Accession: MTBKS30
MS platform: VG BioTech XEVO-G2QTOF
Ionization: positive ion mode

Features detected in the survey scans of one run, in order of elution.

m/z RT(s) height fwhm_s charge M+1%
968.368 234 9.7e2 1 1 69
588.275 234 6.1e2 1 - -
1103.392 234 5.5e2 1 - -
632.216 235 1.0e3 1 1 38
622.274 235 7.6e2 1 - -
779.231 235 4.6e2 2 - -
407.072 235 4.5e2 1 - -
574.278 235 4.3e2 1 - -
588.262 235 9.1e2 1 - -
1126.408 235 4.4e2 1 - -
606.272 235 5.2e2 1 - -
969.336 235 4.5e2 2 - -
1298.393 235 4.3e2 1 1 37
303.051 235 6.8e2 1 - -
182.081 235 5.9e2 3 - -
315.142 235 1.3e3 4 1 19
303.046 235 6.0e2 1 1 23
514.153 235 5.8e2 1 - -
1259.378 235 4.5e2 1 1 49
1044.396 235 4.2e2 1 - -
632.205 235 8.8e2 1 - -
1125.397 235 8.6e2 2 - -
606.277 235 7.4e2 2 - -
612.171 235 5.9e2 2 - -
110.021 235 4.2e2 4 - -
1258.368 236 4.3e2 1 - -
476.196 236 9.8e2 1 - -
622.263 236 6.4e2 3 - -
1124.422 236 1.0e3 1 - -
1018.326 236 5.8e2 1 - -
158.964 236 9.8e2 0 - -
1124.376 236 9.0e2 1 - -
514.142 236 6.0e2 3 - -
191.140 236 6.6e2 1 - -
1123.359 236 7.3e2 1 - -
627.184 236 6.7e2 2 - -
972.398 236 4.8e2 2 - -
632.216 236 1.0e3 3 - -
606.262 236 4.6e2 1 - -
766.295 236 4.3e2 2 - -
